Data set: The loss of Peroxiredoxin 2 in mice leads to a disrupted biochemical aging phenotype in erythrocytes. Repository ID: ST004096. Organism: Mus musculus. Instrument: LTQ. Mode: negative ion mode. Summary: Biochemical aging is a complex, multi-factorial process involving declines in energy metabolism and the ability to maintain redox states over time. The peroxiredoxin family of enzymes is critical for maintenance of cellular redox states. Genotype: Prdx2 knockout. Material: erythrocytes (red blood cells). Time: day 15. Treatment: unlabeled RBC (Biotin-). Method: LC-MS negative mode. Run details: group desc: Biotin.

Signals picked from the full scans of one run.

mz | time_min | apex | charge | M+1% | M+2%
454.4 | 5.70 | 1.2e4 | 1 | 43 | -
259.0 | 5.70 | 9.5e3 | - | - | -
654.8 | 5.70 | 8.0e3 | - | - | -
515.7 | 5.70 | 7.4e3 | - | - | -
610.1 | 5.70 | 7.2e3 | - | - | -
594.4 | 5.70 | 6.5e3 | - | - | -
389.3 | 5.70 | 5.6e3 | - | - | -
691.6 | 5.70 | 5.6e3 | - | - | -
433.4 | 5.70 | 4.0e3 | - | - | -
457.4 | 5.70 | 3.8e3 | - | - | -
864.4 | 5.70 | 3.7e3 | - | - | -
379.3 | 5.70 | 1.2e4 | - | - | -
469.3 | 5.70 | 1.1e4 | - | - | -
340.8 | 5.70 | 1.0e4 | - | - | -
222.2 | 5.70 | 1.0e4 | - | - | -
393.2 | 5.70 | 8.3e3 | - | - | -
400.5 | 5.70 | 7.0e3 | - | - | -
608.5 | 5.70 | 6.9e3 | - | - | -
526.8 | 5.70 | 6.8e3 | - | - | -
470.3 | 5.70 | 6.3e3 | 1 | 41 | -
692.2 | 5.70 | 5.8e3 | - | - | -
234.2 | 5.70 | 5.7e3 | - | - | -
413.1 | 5.70 | 5.6e3 | - | - | -
596.5 | 5.70 | 4.6e3 | - | - | -
287.4 | 5.70 | 4.4e3 | - | - | -
828.5 | 5.70 | 4.4e3 | - | - | -
428.9 | 5.70 | 3.8e3 | - | - | -
800.7 | 5.70 | 3.0e3 | - | - | -
420.5 | 5.71 | 1.0e4 | - | - | -
844.2 | 5.71 | 8.7e3 | - | - | -
401.5 | 5.71 | 7.8e3 | - | - | -
607.3 | 5.71 | 6.8e3 | - | - | -
585.6 | 5.71 | 5.2e3 | - | - | -
891.2 | 5.71 | 3.9e3 | - | - | -
703.4 | 5.71 | 3.7e3 | - | - | -
879.7 | 5.71 | 2.2e3 | - | - | -
505.7 | 5.72 | 1.2e4 | - | - | -
762.6 | 5.72 | 1.0e4 | - | - | -
887.8 | 5.72 | 1.0e4 | - | - | -
402.5 | 5.72 | 9.5e3 | - | - | -
295.3 | 5.72 | 6.8e3 | - | - | -
750.3 | 5.72 | 6.4e3 | - | - | -
495.1 | 5.72 | 5.1e3 | - | - | -
268.6 | 5.72 | 4.6e3 | - | - | -
192.3 | 5.72 | 3.1e3 | - | - | -
507.5 | 5.73 | 8.4e3 | - | - | -
144.3 | 5.73 | 8.3e3 | - | - | -
652.8 | 5.73 | 6.7e3 | - | - | -
377.2 | 5.73 | 4.7e3 | - | - | -
438.3 | 5.73 | 3.5e3 | - | - | -
140.3 | 5.73 | 3.5e3 | - | - | -
733.6 | 5.73 | 3.5e3 | - | - | -
467.5 | 5.73 | 3.2e3 | - | - | -
887.1 | 5.73 | 1.2e4 | - | - | -
369.3 | 5.73 | 7.6e3 | - | - | -
723.1 | 5.73 | 7.0e3 | - | - | -
562.5 | 5.73 | 6.4e3 | - | - | -
664.7 | 5.73 | 6.1e3 | - | - | -
641.8 | 5.73 | 5.6e3 | - | - | -
462.9 | 5.73 | 5.2e3 | - | - | -
502.3 | 5.73 | 5.2e3 | - | - | -
267.3 | 5.73 | 5.0e3 | - | - | -
324.5 | 5.73 | 4.1e3 | - | - | -
366.6 | 5.73 | 3.2e3 | - | - | -
327.4 | 5.74 | 7.6e3 | - | - | -
782.5 | 5.74 | 4.9e3 | - | - | -
624.9 | 5.74 | 4.6e3 | - | - | -
693.7 | 5.74 | 3.8e3 | - | - | -
260.0 | 5.74 | 2.4e3 | - | - | -
780.2 | 5.74 | 8.1e3 | - | - | -
616.5 | 5.74 | 7.5e3 | - | - | -
174.1 | 5.74 | 6.1e3 | - | - | -
439.5 | 5.74 | 5.5e3 | - | - | -
573.5 | 5.74 | 4.8e3 | - | - | -
678.0 | 5.74 | 4.8e3 | - | - | -
504.9 | 5.74 | 4.0e3 | - | - | -
414.6 | 5.74 | 3.8e3 | - | - | -
824.3 | 5.74 | 3.7e3 | - | - | -
588.5 | 5.74 | 3.5e3 | - | - | -
361.5 | 5.74 | 3.2e3 | - | - | -
470.2 | 5.74 | 2.6e3 | - | - | -
110.3 | 5.74 | 2.4e3 | - | - | -
314.3 | 5.75 | 1.0e4 | - | - | -
662.9 | 5.75 | 8.1e3 | - | - | -
310.9 | 5.75 | 7.4e3 | - | - | -
884.5 | 5.76 | 9.5e3 | - | - | -
604.9 | 5.76 | 9.5e3 | - | - | -
747.5 | 5.76 | 9.3e3 | - | - | -
522.7 | 5.76 | 8.2e3 | - | - | -
477.7 | 5.76 | 8.2e3 | - | - | -
294.4 | 5.76 | 7.5e3 | - | - | -
816.4 | 5.76 | 5.8e3 | - | - | -
625.8 | 5.76 | 4.8e3 | - | - | -
693.1 | 5.76 | 4.6e3 | - | - | -
611.6 | 5.76 | 4.6e3 | - | - | -
612.8 | 5.76 | 3.3e3 | - | - | -
368.4 | 5.76 | 2.5e3 | - | - | -
691.4 | 5.76 | 9.0e3 | - | - | -
677.6 | 5.76 | 7.1e3 | - | - | -
872.2 | 5.76 | 5.5e3 | - | - | -
378.1 | 5.76 | 4.8e3 | - | - | -
430.5 | 5.76 | 4.5e3 | - | - | -
675.7 | 5.76 | 4.1e3 | - | - | -
849.4 | 5.76 | 3.6e3 | - | - | -
579.4 | 5.77 | 8.7e3 | - | - | -
235.3 | 5.77 | 7.0e3 | - | - | -
535.9 | 5.77 | 5.8e3 | - | - | -
640.5 | 5.77 | 5.7e3 | - | - | -
223.2 | 5.77 | 5.3e3 | - | - | -
237.2 | 5.77 | 5.2e3 | - | - | -
393.9 | 5.77 | 4.4e3 | - | - | -
389.3 | 5.77 | 4.4e3 | - | - | -
829.7 | 5.77 | 4.0e3 | - | - | -
265.3 | 5.77 | 2.9e3 | - | - | -
475.5 | 5.78 | 1.2e4 | - | - | -
398.4 | 5.78 | 6.6e3 | - | - | -
622.7 | 5.78 | 6.2e3 | - | - | -
903.8 | 5.78 | 5.6e3 | - | - | -
354.4 | 5.78 | 5.1e3 | - | - | -
291.3 | 5.78 | 4.5e3 | - | - | -
226.1 | 5.78 | 3.5e3 | - | - | -
854.3 | 5.78 | 2.9e3 | - | - | -
236.2 | 5.79 | 1.1e4 | - | - | -
642.0 | 5.79 | 1.0e4 | - | - | -
775.6 | 5.79 | 9.6e3 | - | - | -
749.4 | 5.79 | 9.0e3 | - | - | -
510.5 | 5.79 | 8.7e3 | - | - | -
300.4 | 5.79 | 8.5e3 | - | - | -
258.5 | 5.79 | 7.3e3 | - | - | -
720.6 | 5.79 | 7.2e3 | - | - | -
597.3 | 5.79 | 6.2e3 | - | - | -
901.6 | 5.79 | 5.9e3 | - | - | -
690.4 | 5.79 | 5.8e3 | - | - | -
665.6 | 5.79 | 5.6e3 | - | - | -
592.4 | 5.79 | 5.6e3 | - | - | -
217.2 | 5.79 | 5.2e3 | - | - | -
838.5 | 5.79 | 4.8e3 | - | - | -
609.5 | 5.79 | 4.4e3 | - | - | -
707.5 | 5.79 | 4.3e3 | - | - | -
503.3 | 5.79 | 3.9e3 | - | - | -
273.3 | 5.79 | 3.8e3 | - | - | -
377.3 | 5.79 | 3.6e3 | - | - | -
868.2 | 5.79 | 3.6e3 | - | - | -
371.9 | 5.79 | 2.9e3 | - | - | -
423.3 | 5.79 | 1.2e4 | - | - | -
748.6 | 5.79 | 1.0e4 | - | - | -
818.3 | 5.79 | 8.3e3 | 1 | 60 | -
497.3 | 5.79 | 8.1e3 | - | - | -
442.4 | 5.79 | 7.2e3 | - | - | -
708.8 | 5.79 | 5.5e3 | - | - | -
606.2 | 5.79 | 5.1e3 | - | - | -
653.4 | 5.79 | 4.9e3 | - | - | -
644.3 | 5.79 | 4.4e3 | - | - | -
484.2 | 5.79 | 4.2e3 | - | - | -
582.9 | 5.79 | 3.4e3 | - | - | -
722.6 | 5.80 | 9.4e3 | - | - | -
464.5 | 5.80 | 9.2e3 | - | - | -
556.1 | 5.80 | 8.7e3 | - | - | -
644.6 | 5.80 | 8.7e3 | - | - | -
212.2 | 5.80 | 8.1e3 | - | - | -
603.6 | 5.80 | 6.2e3 | - | - | -
323.3 | 5.80 | 5.2e3 | - | - | -
382.5 | 5.80 | 4.6e3 | - | - | -
676.9 | 5.80 | 4.5e3 | - | - | -
738.3 | 5.80 | 4.1e3 | - | - | -
701.6 | 5.80 | 3.6e3 | - | - | -
589.4 | 5.80 | 3.3e3 | - | - | -
793.6 | 5.81 | 9.2e3 | - | - | -
578.7 | 5.81 | 5.9e3 | - | - | -
328.5 | 5.81 | 5.8e3 | - | - | -
716.5 | 5.81 | 5.4e3 | - | - | -
501.4 | 5.81 | 4.4e3 | - | - | -
430.0 | 5.81 | 3.1e3 | - | - | -
233.3 | 5.81 | 1.0e4 | - | - | -
392.9 | 5.81 | 1.0e4 | - | - | -
804.5 | 5.81 | 1.0e4 | - | - | -
408.1 | 5.81 | 8.5e3 | - | - | -
635.8 | 5.81 | 8.1e3 | - | - | -
111.2 | 5.81 | 7.2e3 | - | - | -
696.7 | 5.81 | 6.9e3 | - | - | -
746.1 | 5.81 | 6.5e3 | - | - | -
817.5 | 5.81 | 6.5e3 | - | - | -
557.1 | 5.81 | 6.5e3 | - | - | -
307.2 | 5.81 | 6.4e3 | - | - | -
611.4 | 5.81 | 5.4e3 | - | - | -
305.3 | 5.81 | 5.1e3 | - | - | -
577.9 | 5.81 | 4.5e3 | - | - | -
272.5 | 5.81 | 4.4e3 | - | - | -
292.3 | 5.81 | 4.2e3 | - | - | -
724.9 | 5.81 | 4.1e3 | - | - | -
539.6 | 5.81 | 3.5e3 | - | - | -
449.5 | 5.81 | 3.2e3 | - | - | -
808.4 | 5.82 | 6.7e3 | - | - | -
450.9 | 5.82 | 6.7e3 | - | - | -
206.3 | 5.82 | 6.2e3 | - | - | -
676.6 | 5.82 | 5.9e3 | - | - | -
819.4 | 5.82 | 5.9e3 | - | - | -
606.4 | 5.82 | 5.3e3 | - | - | -
421.2 | 5.82 | 5.2e3 | - | - | -
202.2 | 5.82 | 2.3e3 | - | - | -
762.5 | 5.83 | 1.3e4 | - | - | -
843.3 | 5.83 | 9.0e3 | - | - | -
558.9 | 5.83 | 8.2e3 | - | - | -
692.9 | 5.83 | 7.9e3 | - | - | -
504.3 | 5.83 | 7.3e3 | - | - | -
830.3 | 5.83 | 5.1e3 | - | - | -
680.9 | 5.83 | 3.7e3 | - | - | -
583.6 | 5.83 | 1.9e3 | - | - | -
660.7 | 5.84 | 7.9e3 | - | - | -
399.3 | 5.84 | 7.5e3 | - | - | -
451.4 | 5.84 | 7.2e3 | - | - | -
826.3 | 5.84 | 4.3e3 | - | - | -
208.2 | 5.84 | 4.1e3 | - | - | -
429.5 | 5.84 | 4.0e3 | - | - | -
629.5 | 5.84 | 3.8e3 | - | - | -
597.7 | 5.84 | 3.3e3 | - | - | -
711.6 | 5.84 | 3.0e3 | - | - | -
263.2 | 5.84 | 2.6e3 | - | - | -
601.4 | 5.84 | 2.5e3 | - | - | -
845.8 | 5.84 | 1.1e4 | - | - | -
398.7 | 5.84 | 7.5e3 | - | - | -
806.4 | 5.84 | 6.0e3 | - | - | -
663.7 | 5.84 | 5.5e3 | - | - | -
902.7 | 5.84 | 5.2e3 | - | - | -
394.6 | 5.84 | 4.6e3 | - | - | -
156.2 | 5.84 | 4.3e3 | - | - | -
456.4 | 5.84 | 3.9e3 | - | - | -
356.4 | 5.84 | 3.3e3 | - | - | -
773.6 | 5.85 | 1.2e4 | - | - | -
837.5 | 5.85 | 7.9e3 | - | - | -
555.6 | 5.85 | 6.2e3 | - | - | -
411.9 | 5.85 | 4.5e3 | - | - | -
706.6 | 5.85 | 4.1e3 | - | - | -
358.2 | 5.85 | 3.3e3 | - | - | -
569.5 | 5.85 | 3.0e3 | - | - | -
114.2 | 5.86 | 7.2e3 | - | - | -
372.3 | 5.86 | 6.9e3 | - | - | -
425.4 | 5.86 | 6.6e3 | - | - | -
437.5 | 5.86 | 6.4e3 | - | - | -
461.4 | 5.86 | 6.4e3 | - | - | -
610.5 | 5.86 | 6.2e3 | - | - | -
193.2 | 5.86 | 5.6e3 | - | - | -
709.9 | 5.86 | 5.4e3 | - | - | -
195.2 | 5.86 | 5.0e3 | - | - | -
416.3 | 5.86 | 5.0e3 | - | - | -
482.6 | 5.86 | 4.3e3 | - | - | -
218.3 | 5.86 | 4.3e3 | - | - | -
695.6 | 5.86 | 4.3e3 | - | - | -
592.4 | 5.86 | 3.1e3 | - | - | -
273.3 | 5.86 | 2.6e3 | - | - | -
796.7 | 5.86 | 2.4e3 | - | - | -
460.5 | 5.86 | 9.1e3 | - | - | -
561.6 | 5.86 | 8.5e3 | 1 | 57 | -
181.1 | 5.86 | 7.6e3 | - | - | -
652.0 | 5.86 | 6.9e3 | - | - | -
535.9 | 5.86 | 6.1e3 | - | - | -
668.7 | 5.86 | 5.6e3 | - | - | -
296.4 | 5.86 | 5.1e3 | - | - | -
402.3 | 5.86 | 5.1e3 | - | - | -
596.6 | 5.86 | 4.9e3 | - | - | -
679.8 | 5.86 | 3.5e3 | - | - | -
888.2 | 5.87 | 1.1e4 | - | - | -
877.5 | 5.87 | 6.0e3 | - | - | -
721.5 | 5.87 | 5.5e3 | - | - | -
386.9 | 5.87 | 4.4e3 | - | - | -
780.2 | 5.87 | 4.0e3 | - | - | -
680.3 | 5.87 | 3.7e3 | - | - | -
801.5 | 5.87 | 2.8e3 | - | - | -
468.9 | 5.87 | 2.8e3 | - | - | -
568.6 | 5.87 | 2.7e3 | - | - | -
618.6 | 5.88 | 1.2e4 | - | - | -
407.5 | 5.88 | 1.0e4 | - | - | -
862.5 | 5.88 | 8.0e3 | - | - | -
412.9 | 5.88 | 7.9e3 | - | - | -
748.9 | 5.88 | 6.9e3 | - | - | -
439.4 | 5.88 | 6.4e3 | - | - | -
348.4 | 5.88 | 6.2e3 | - | - | -
804.5 | 5.88 | 5.4e3 | - | - | -
462.6 | 5.88 | 5.1e3 | - | - | -
204.2 | 5.88 | 3.9e3 | - | - | -
682.3 | 5.88 | 3.1e3 | - | - | -
526.0 | 5.88 | 3.0e3 | - | - | -
268.4 | 5.88 | 3.0e3 | - | - | -
500.4 | 5.88 | 2.5e3 | - | - | -
652.7 | 5.88 | 8.5e3 | - | - | -
805.2 | 5.88 | 5.9e3 | - | - | -
379.3 | 5.88 | 5.8e3 | - | - | -
708.2 | 5.88 | 5.6e3 | - | - | -
477.2 | 5.88 | 3.7e3 | - | - | -
715.6 | 5.88 | 2.6e3 | - | - | -
743.6 | 5.89 | 9.6e3 | - | - | -
303.4 | 5.89 | 7.1e3 | - | - | -
300.6 | 5.89 | 6.6e3 | - | - | -
693.6 | 5.89 | 6.6e3 | - | - | -
423.6 | 5.89 | 5.0e3 | - | - | -
707.3 | 5.89 | 4.4e3 | - | - | -
336.5 | 5.89 | 4.0e3 | - | - | -
609.4 | 5.89 | 3.0e3 | - | - | -
685.5 | 5.89 | 2.9e3 | - | - | -
389.0 | 5.89 | 2.8e3 | - | - | -
752.4 | 5.89 | 2.2e3 | - | - | -
524.7 | 5.90 | 9.8e3 | - | - | -
746.3 | 5.90 | 8.6e3 | 1 | 65 | -
374.4 | 5.90 | 5.6e3 | - | - | -
442.9 | 5.90 | 4.8e3 | - | - | -
369.4 | 5.90 | 4.6e3 | - | - | -
687.4 | 5.90 | 3.6e3 | - | - | -
879.7 | 5.91 | 1.3e4 | - | - | -
847.3 | 5.91 | 1.1e4 | - | - | -
250.3 | 5.91 | 1.0e4 | - | - | -
211.2 | 5.91 | 1.0e4 | - | - | -
723.6 | 5.91 | 7.3e3 | - | - | -
716.5 | 5.91 | 6.6e3 | - | - | -
870.0 | 5.91 | 6.1e3 | - | - | -
431.4 | 5.91 | 5.8e3 | - | - | -
111.0 | 5.91 | 5.3e3 | - | - | -
818.6 | 5.91 | 7.1e3 | - | - | -
884.1 | 5.91 | 6.9e3 | - | - | -
863.2 | 5.91 | 5.5e3 | 1 | 80 | -
666.0 | 5.91 | 5.3e3 | - | - | -
497.5 | 5.91 | 4.2e3 | - | - | -
240.2 | 5.91 | 3.7e3 | - | - | -
807.7 | 5.91 | 3.2e3 | - | - | -
835.4 | 5.92 | 9.9e3 | - | - | -
399.3 | 5.92 | 8.9e3 | - | - | -
178.3 | 5.92 | 8.5e3 | - | - | -
251.3 | 5.92 | 6.7e3 | - | - | -
357.2 | 5.92 | 6.7e3 | - | - | -
653.9 | 5.92 | 6.2e3 | - | - | -
142.2 | 5.92 | 5.3e3 | - | - | -
401.4 | 5.92 | 4.0e3 | - | - | -
780.0 | 5.92 | 3.4e3 | - | - | -
342.3 | 5.92 | 3.2e3 | - | - | -
745.6 | 5.92 | 3.0e3 | - | - | -
723.0 | 5.93 | 7.4e3 | - | - | -
463.5 | 5.93 | 7.1e3 | - | - | -
428.9 | 5.93 | 4.9e3 | - | - | -
662.3 | 5.93 | 4.8e3 | - | - | -
371.3 | 5.93 | 4.2e3 | - | - | -
466.6 | 5.93 | 4.1e3 | - | - | -
626.5 | 5.93 | 3.2e3 | - | - | -
387.2 | 5.93 | 3.1e3 | - | - | -
260.0 | 5.93 | 3.0e3 | - | - | -
198.1 | 5.93 | 1.3e4 | - | - | -
462.4 | 5.93 | 1.3e4 | - | - | -
636.8 | 5.93 | 1.1e4 | - | - | -
461.0 | 5.93 | 7.3e3 | - | - | -
709.1 | 5.93 | 6.5e3 | - | - | -
438.5 | 5.93 | 5.4e3 | - | - | -
324.7 | 5.93 | 5.0e3 | - | - | -
380.4 | 5.93 | 4.7e3 | - | - | -
609.7 | 5.93 | 4.6e3 | - | - | -
366.4 | 5.93 | 4.0e3 | - | - | -
771.7 | 5.93 | 3.4e3 | - | - | -
738.6 | 5.93 | 3.0e3 | - | - | -
391.3 | 5.93 | 2.8e3 | - | - | -
931.6 | 5.93 | 2.4e3 | - | - | -
515.5 | 5.93 | 1.8e3 | - | - | -
808.3 | 5.94 | 8.3e3 | - | - | -
690.5 | 5.94 | 7.1e3 | - | - | -
421.4 | 5.94 | 5.5e3 | - | - | -
408.6 | 5.94 | 5.5e3 | - | - | -
384.9 | 5.94 | 5.2e3 | - | - | -
389.2 | 5.94 | 4.6e3 | - | - | -
440.6 | 5.94 | 4.5e3 | - | - | -
443.5 | 5.94 | 4.2e3 | - | - | -
433.4 | 5.94 | 4.0e3 | - | - | -
841.6 | 5.94 | 3.9e3 | - | - | -
449.5 | 5.94 | 3.7e3 | - | - | -
746.6 | 5.94 | 3.7e3 | - | - | -
356.0 | 5.94 | 3.0e3 | - | - | -
493.1 | 5.94 | 2.8e3 | - | - | -
390.3 | 5.94 | 2.2e3 | - | - | -
506.3 | 5.95 | 1.3e4 | - | - | -
473.4 | 5.95 | 1.2e4 | - | - | -
519.5 | 5.95 | 1.1e4 | 1 | 44 | 27
182.2 | 5.95 | 1.1e4 | - | - | -
397.5 | 5.95 | 1.1e4 | - | - | -
813.5 | 5.95 | 8.7e3 | - | - | -
721.3 | 5.95 | 5.6e3 | - | - | -
826.4 | 5.95 | 3.9e3 | - | - | -
323.4 | 5.95 | 3.1e3 | - | - | -
322.4 | 5.95 | 2.8e3 | - | - | -
820.2 | 5.95 | 1.1e4 | - | - | -
844.1 | 5.95 | 1.0e4 | - | - | -
828.4 | 5.95 | 8.1e3 | 1 | 58 | -
373.7 | 5.95 | 7.4e3 | - | - | -
383.5 | 5.95 | 6.9e3 | - | - | -
881.9 | 5.95 | 5.1e3 | - | - | -
840.2 | 5.95 | 4.6e3 | - | - | -
274.3 | 5.95 | 4.0e3 | - | - | -
901.7 | 5.95 | 4.0e3 | - | - | -
725.0 | 5.95 | 3.7e3 | - | - | -
838.0 | 5.95 | 3.5e3 | - | - | -
426.4 | 5.95 | 3.3e3 | - | - | -
866.1 | 5.96 | 1.2e4 | 1 | 59 | -
459.5 | 5.96 | 1.1e4 | - | - | -
338.5 | 5.96 | 6.3e3 | - | - | -
455.5 | 5.96 | 5.3e3 | - | - | -
302.5 | 5.96 | 5.1e3 | - | - | -
